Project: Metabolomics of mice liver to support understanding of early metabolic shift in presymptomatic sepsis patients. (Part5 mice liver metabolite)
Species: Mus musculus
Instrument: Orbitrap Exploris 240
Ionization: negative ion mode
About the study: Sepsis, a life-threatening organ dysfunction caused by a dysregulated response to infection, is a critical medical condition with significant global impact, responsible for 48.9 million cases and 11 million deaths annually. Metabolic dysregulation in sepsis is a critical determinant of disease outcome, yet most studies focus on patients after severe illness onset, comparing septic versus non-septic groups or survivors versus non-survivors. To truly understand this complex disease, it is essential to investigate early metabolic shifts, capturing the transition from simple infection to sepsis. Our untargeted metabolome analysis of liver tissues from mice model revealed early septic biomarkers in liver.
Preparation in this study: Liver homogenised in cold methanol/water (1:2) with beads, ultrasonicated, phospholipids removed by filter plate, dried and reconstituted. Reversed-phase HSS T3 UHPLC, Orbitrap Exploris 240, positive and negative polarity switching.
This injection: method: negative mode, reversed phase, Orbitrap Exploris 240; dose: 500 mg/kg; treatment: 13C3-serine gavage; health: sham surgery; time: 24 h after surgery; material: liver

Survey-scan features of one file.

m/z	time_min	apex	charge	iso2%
277.973	1.24	1.6e5	-	-
96.977	1.24	1.4e5	-	-
228.799	1.24	1.2e5	-	-
220.040	1.24	8.8e4	-	-
181.072	1.24	8.1e4	-	-
387.117	1.24	7.3e4	-	-
403.036	1.24	5.6e4	-	-
427.126	1.24	4.9e4	-	-
218.043	1.25	2.8e5	-	-
260.137	1.25	1.6e5	-	-
219.037	1.25	1.6e5	-	-
247.057	1.25	1.1e5	-	-
295.026	1.25	7.9e4	-	-
412.031	1.25	7.2e4	-	-
341.835	1.25	5.1e4	-	-
151.061	1.26	2.0e5	-	-
139.985	1.26	2.0e5	-	-
339.110	1.26	1.3e5	-	-
275.054	1.26	9.9e4	-	-
187.038	1.26	9.6e4	-	-
249.020	1.26	7.1e4	-	-
267.030	1.26	5.1e4	-	-
247.810	1.26	4.7e4	-	-
396.119	1.26	4.5e4	-	-
247.041	1.27	2.9e5	-	-
260.089	1.27	2.2e5	1	-
194.103	1.27	1.8e5	-	-
397.116	1.27	1.7e5	-	-
162.983	1.27	1.6e5	-	-
118.993	1.27	1.1e5	-	-
287.148	1.27	4.6e4	-	-
159.870	1.28	2.1e5	-	-
308.099	1.28	1.7e5	-	-
178.881	1.28	1.1e5	-	-
307.072	1.28	9.5e4	-	-
230.126	1.28	7.1e4	-	-
180.879	1.28	5.4e4	-	-
125.873	1.29	2.6e5	-	-
339.898	1.29	2.1e5	-	-
341.895	1.29	1.9e5	-	-
313.950	1.29	1.1e5	-	-
307.915	1.29	9.0e4	-	-
297.955	1.29	8.5e4	-	-
174.088	1.29	8.3e4	-	-
350.071	1.29	6.0e4	-	-
301.926	1.29	5.8e4	-	-
197.808	1.30	2.9e5	-	-
164.836	1.30	2.9e5	-	-
333.932	1.30	2.6e5	-	-
195.811	1.30	2.4e5	-	-
217.866	1.30	2.0e5	-	-
207.837	1.30	1.6e5	-	-
205.840	1.30	1.6e5	-	-
335.929	1.30	1.3e5	-	-
199.805	1.30	1.2e5	-	-
257.819	1.30	1.1e5	-	-
255.822	1.30	1.1e5	-	-
293.013	1.30	1.0e5	-	-
272.054	1.30	1.0e5	-	-
183.848	1.30	9.5e4	-	-
187.861	1.30	8.6e4	-	-
275.002	1.30	8.1e4	-	-
161.850	1.30	7.1e4	-	-
163.847	1.30	6.8e4	-	-
209.834	1.30	6.1e4	-	-
185.845	1.30	6.0e4	-	-
343.891	1.30	5.5e4	-	-
247.963	1.32	2.2e5	1	-
283.939	1.32	1.7e5	-	-
357.104	1.32	1.2e5	-	-
242.079	1.32	1.2e5	-	-
170.833	1.32	1.2e5	-	-
277.905	1.32	1.0e5	-	-
168.836	1.32	7.2e4	-	-
271.915	1.32	6.8e4	-	-
293.969	1.32	6.8e4	-	-
265.015	1.32	6.1e4	-	-
172.830	1.32	5.8e4	-	-
189.858	1.32	5.5e4	-	-
214.997	1.32	5.5e4	-	-
285.936	1.32	5.2e4	-	-
158.847	1.32	4.9e4	-	-
296.917	1.32	4.7e4	-	-
219.009	1.32	4.7e4	-	-
149.046	1.33	2.0e5	-	-
177.041	1.33	1.1e5	-	-
380.925	1.33	4.5e4	-	-
220.083	1.34	2.7e5	1	-
274.919	1.34	1.6e5	-	-
345.864	1.34	1.4e5	-	-
423.963	1.34	1.3e5	-	-
347.861	1.34	1.3e5	-	-
308.971	1.34	1.2e5	-	-
266.088	1.34	1.2e5	1	-
259.069	1.34	1.0e5	1	34
344.948	1.34	9.9e4	-	-
313.881	1.34	9.3e4	-	-
319.000	1.34	7.4e4	-	-
260.063	1.34	6.4e4	-	-
276.916	1.34	6.0e4	-	-
247.987	1.34	5.9e4	-	-
312.892	1.34	5.6e4	-	-
422.107	1.34	5.2e4	-	-
279.945	1.34	4.9e4	-	-
263.039	1.34	4.6e4	-	-
110.976	1.35	1.9e5	-	-
339.838	1.35	1.1e5	-	-
284.947	1.35	1.1e5	-	-
230.151	1.35	1.0e5	-	-
290.172	1.35	9.6e4	-	-
254.986	1.35	7.7e4	-	-
346.944	1.35	6.6e4	-	-
152.996	1.35	6.2e4	-	-
188.032	1.35	5.5e4	-	-
152.002	1.36	2.3e5	-	-
368.059	1.36	1.8e5	1	17
301.163	1.36	5.6e4	-	-
215.905	1.37	3.1e5	-	-
179.928	1.37	2.2e5	-	-
217.902	1.37	2.0e5	-	-
189.957	1.37	1.7e5	-	-
274.152	1.37	8.1e4	-	-
274.070	1.37	7.9e4	-	-
181.925	1.37	7.7e4	-	-
288.132	1.37	7.4e4	-	-
225.934	1.37	7.4e4	-	-
254.936	1.37	6.4e4	-	-
235.962	1.37	6.3e4	-	-
97.004	1.37	5.1e4	-	-
300.040	1.38	2.0e5	-	-
191.073	1.38	1.6e5	-	-
166.029	1.38	1.2e5	-	-
202.084	1.38	9.1e4	-	-
289.115	1.38	8.2e4	-	-
238.093	1.38	6.7e4	-	-
249.079	1.38	6.0e4	-	-
161.004	1.38	5.3e4	-	-
145.062	1.39	2.9e5	-	-
273.121	1.39	1.9e5	-	-
152.120	1.39	1.9e5	-	-
170.871	1.39	9.8e4	-	-
105.019	1.39	7.6e4	-	-
323.981	1.39	7.3e4	-	-
172.868	1.39	6.4e4	-	-
334.011	1.39	5.5e4	-	-
246.955	1.39	5.1e4	-	-
306.028	1.39	4.5e4	-	-
558.065	1.40	1.8e5	1	-
246.110	1.40	1.8e5	-	-
313.953	1.40	1.4e5	-	-
315.950	1.40	8.7e4	-	-
215.068	1.40	7.6e4	-	-
116.929	1.42	2.2e5	-	-
197.808	1.42	1.6e5	-	-
195.811	1.42	1.3e5	-	-
199.805	1.42	6.9e4	-	-
173.926	1.42	5.7e4	-	-
144.923	1.42	4.9e4	-	-
127.870	1.43	3.3e5	-	-
227.895	1.43	3.0e5	-	-
207.837	1.43	2.5e5	-	-
197.902	1.43	2.1e5	-	-
219.845	1.43	1.5e5	-	-
229.874	1.43	1.1e5	-	-
257.819	1.43	1.0e5	-	-
199.899	1.43	7.4e4	-	-
239.903	1.43	6.9e4	-	-
123.902	1.43	6.5e4	-	-
153.913	1.43	5.9e4	-	-
301.906	1.43	5.1e4	-	-
233.078	1.44	2.4e5	-	-
343.995	1.44	1.3e5	1	-
136.910	1.44	9.9e4	-	-
128.878	1.44	7.5e4	-	-
256.955	1.44	6.2e4	-	-
302.147	1.45	1.8e5	1	-
293.971	1.45	5.1e4	-	-
203.067	1.46	3.5e5	-	-
188.941	1.46	2.8e5	1	-
283.078	1.46	2.7e5	1	-
246.110	1.46	2.4e5	1	-
229.937	1.46	1.8e5	-	-
116.072	1.46	1.7e5	-	-
220.083	1.46	1.7e5	1	-
185.947	1.46	1.5e5	-	-
289.141	1.46	1.4e5	-	-
157.931	1.46	1.4e5	-	-
185.057	1.46	1.1e5	-	-
266.088	1.46	1.1e5	-	-
300.990	1.46	1.1e5	-	-
141.936	1.46	8.3e4	-	-
189.940	1.46	7.6e4	-	-
186.934	1.46	7.2e4	-	-
258.979	1.46	6.7e4	-	-
165.040	1.46	6.3e4	-	-
101.024	1.46	5.8e4	-	-
191.020	1.46	4.7e4	-	-
259.986	1.47	3.1e5	-	-
374.042	1.47	2.6e5	-	-
417.917	1.47	1.9e5	1	-
